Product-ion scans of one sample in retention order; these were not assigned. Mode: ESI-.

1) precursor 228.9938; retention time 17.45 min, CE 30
1. 55.974   5
2. 58.050   5
3. 68.995   11
4. 104.941   5
5. 112.984   100
6. 182.988   32
7. 196.915   7

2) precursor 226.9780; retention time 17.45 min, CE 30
1. 68.995   20
2. 75.102   2
3. 91.057   2
4. 112.984   100
5. 141.078   2
6. 158.977   3

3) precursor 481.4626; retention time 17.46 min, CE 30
1. 52.032   34
2. 97.916   38
3. 158.945   33
4. 168.842   35
5. 184.996   35
6. 214.854   100
7. 214.867   62
8. 221.918   36
9. 247.742   36
10. 278.187   33
11. 300.352   43
12. 332.896   37
13. 406.447   34
14. 420.326   40

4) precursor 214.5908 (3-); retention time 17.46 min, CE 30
1. 58.430   74
2. 59.810   71
3. 71.965   87
4. 90.516   77
5. 114.000   69
6. 154.610   68
7. 177.046   87
8. 246.168   76
9. 257.576   79
10. 279.743   74
11. 302.833   85
12. 307.118   76
13. 315.939   71
14. 393.092   79
15. 413.249   100
16. 499.640   87
17. 599.115   93
18. 636.541   83

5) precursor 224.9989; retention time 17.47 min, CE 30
1. 68.927   19
2. 71.022   21
3. 108.848   19
4. 111.005   100
5. 133.929   22
6. 159.954   20
7. 163.887   35
8. 164.895   70
9. 168.014   23
10. 181.007   25
11. 192.889   43
12. 224.999   66

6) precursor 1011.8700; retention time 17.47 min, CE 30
1. 83.977   46
2. 93.015   49
3. 235.240   43
4. 283.762   57
5. 302.826   100
6. 337.391   55
7. 474.551   49
8. 768.596   49
9. 857.999   52

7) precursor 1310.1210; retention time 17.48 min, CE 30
1. 108.128   44
2. 116.000   48
3. 146.186   40
4. 155.077   51
5. 205.852   45
6. 221.158   51
7. 302.822   93
8. 469.494   53
9. 699.601   100
10. 735.117   54
11. 757.842   48
12. 1295.018   53

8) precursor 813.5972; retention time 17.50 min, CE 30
1. 59.053   15
2. 65.903   14
3. 68.995   18
4. 73.915   17
5. 92.041   15
6. 112.985   100
7. 227.826   16
8. 238.997   15
9. 302.812   15
10. 302.837   46

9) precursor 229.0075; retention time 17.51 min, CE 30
1. 61.974   4
2. 66.968   4
3. 68.995   14
4. 87.897   4
5. 112.985   100
6. 182.988   31
7. 196.915   7
8. 205.105   5

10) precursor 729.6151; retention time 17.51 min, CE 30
1. 68.929   29
2. 83.071   42
3. 136.868   31
4. 138.838   29
5. 149.858   33
6. 193.242   29
7. 203.074   31
8. 222.838   33
9. 252.722   44
10. 280.690   31
11. 295.803   38
12. 302.830   100
13. 309.752   37
14. 379.274   40
15. 455.220   36
16. 475.167   39
17. 509.681   35
18. 702.145   38

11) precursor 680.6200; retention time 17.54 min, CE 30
1. 62.013   19
2. 112.993   13
3. 210.977   56
4. 210.990   100
5. 294.054   15
6. 302.834   46
7. 377.112   14
8. 527.428   19
9. 532.985   16
10. 556.302   17

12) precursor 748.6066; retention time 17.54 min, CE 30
1. 86.071   40
2. 112.984   100
3. 130.986   49
4. 153.193   42
5. 245.238   38
6. 302.835   53
7. 543.570   49

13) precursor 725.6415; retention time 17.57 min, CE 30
1. 61.052   40
2. 114.917   46
3. 220.262   44
4. 302.828   100
5. 374.026   48
6. 468.875   56
7. 581.764   56
8. 604.059   46
9. 643.082   42

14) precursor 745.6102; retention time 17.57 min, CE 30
1. 62.073   36
2. 120.090   43
3. 144.855   41
4. 217.035   42
5. 243.858   40
6. 294.103   42
7. 302.835   100
8. 306.754   38
9. 308.276   49
10. 640.047   44
11. 725.841   51

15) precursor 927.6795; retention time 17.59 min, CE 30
1. 79.977   40
2. 112.844   44
3. 112.985   100
4. 129.020   46
5. 132.134   52
6. 137.062   36
7. 302.837   49
8. 308.287   50

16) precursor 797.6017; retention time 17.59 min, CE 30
1. 67.935   21
2. 112.984   100
3. 158.836   21
4. 187.871   19
5. 201.949   21
6. 234.228   19
7. 333.294   20
8. 377.783   25
9. 416.052   22
10. 672.474   25

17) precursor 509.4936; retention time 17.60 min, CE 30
1. 61.953   48
2. 102.931   59
3. 210.893   100
4. 210.917   86
5. 224.925   46
6. 302.834   71
7. 305.301   58
8. 371.888   50
9. 426.138   46
10. 509.494   60

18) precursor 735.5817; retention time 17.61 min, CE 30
1. 52.927   48
2. 64.956   43
3. 83.955   48
4. 302.823   100
5. 325.953   45
6. 355.272   50
7. 385.342   54
8. 399.431   46
9. 400.029   51
10. 425.963   47
11. 501.047   57
12. 605.441   50
13. 635.247   55

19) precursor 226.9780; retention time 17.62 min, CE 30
1. 54.003   1
2. 68.995   17
3. 112.984   100
4. 130.982   3
5. 142.991   2
6. 158.978   2
7. 173.886   2

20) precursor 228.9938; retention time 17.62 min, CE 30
1. 68.995   12
2. 99.872   5
3. 112.985   100
4. 182.988   33
5. 196.915   13

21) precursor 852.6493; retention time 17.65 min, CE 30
1. 62.068   34
2. 75.881   25
3. 116.003   23
4. 157.153   27
5. 159.796   22
6. 206.844   25
7. 225.027   26
8. 299.956   25
9. 302.835   100
10. 305.248   55
11. 448.540   24
12. 501.515   27
13. 509.353   28
14. 559.931   25
15. 587.415   26
16. 605.531   24
17. 636.246   25
18. 701.846   49

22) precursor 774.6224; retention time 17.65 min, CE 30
1. 68.924   34
2. 68.995   40
3. 80.951   38
4. 85.070   33
5. 94.072   36
6. 112.985   100
7. 118.883   38
8. 258.859   39
9. 335.074   37
10. 397.728   44
11. 447.143   36
12. 631.393   44
13. 662.109   40
14. 667.345   43
15. 761.702   53

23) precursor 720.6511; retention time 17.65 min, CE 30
1. 90.961   85
2. 90.986   85
3. 302.836   100
4. 342.972   82
5. 410.172   86
6. 430.031   79
7. 464.175   84
8. 545.721   90
9. 633.464   87

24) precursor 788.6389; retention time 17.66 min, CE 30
1. 112.984   100
2. 302.832   29
3. 332.045   28
4. 343.046   24
5. 452.142   26

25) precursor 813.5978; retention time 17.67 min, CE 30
1. 62.075   18
2. 68.994   26
3. 112.985   100
4. 124.148   14
5. 148.084   14
6. 242.039   15
7. 302.823   58
8. 323.678   18
9. 558.207   17
10. 600.902   15
11. 702.300   21
12. 788.283   18
13. 809.842   18

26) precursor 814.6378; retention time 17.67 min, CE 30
1. 68.995   33
2. 112.985   100
3. 146.989   31
4. 152.163   30
5. 178.851   32
6. 206.155   31
7. 281.248   62
8. 367.446   30
9. 374.286   30
10. 375.750   31
11. 399.106   36
12. 424.381   28
13. 459.241   34

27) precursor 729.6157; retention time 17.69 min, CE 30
1. 157.031   33
2. 258.936   38
3. 302.837   100
4. 346.055   34
5. 521.995   32
6. 545.221   38

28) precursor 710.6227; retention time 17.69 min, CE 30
1. 56.901   76
2. 66.882   71
3. 111.121   67
4. 128.171   73
5. 169.196   70
6. 169.982   63
7. 302.831   100
8. 379.690   75
9. 430.450   79

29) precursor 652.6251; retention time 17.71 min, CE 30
1. 53.958   71
2. 90.876   65
3. 94.865   73
4. 102.923   72
5. 198.152   70
6. 215.883   62
7. 270.280   67
8. 294.758   79
9. 302.834   100
10. 373.827   68
11. 469.314   74
12. 612.043   83

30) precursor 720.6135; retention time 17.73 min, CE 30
1. 112.984   81
2. 179.823   46
3. 274.086   42
4. 283.282   50
5. 302.818   67
6. 302.839   100
7. 411.750   51
8. 448.087   54
9. 618.721   50

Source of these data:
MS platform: Thermo Q Exactive HF-X Orbitrap
Preparation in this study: Cells treated 24 h, MTBE/methanol lipid extraction with SPLASH LIPIDOMIX internal standard; reversed phase C30 LC, Q Exactive HF-X, polarity switching, MS 200-1400 m/z.
Sample: run type: pooled QC; method: data-dependent MS2, negative mode; chromatography: Reversed phase; Thermo Accucore C30 (150 x 2.1mm,2.6um); material: Hep3B Cells
Data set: Hep3B PNPLA3 wild type and PNPLA3(I148M) lipidomics
Repository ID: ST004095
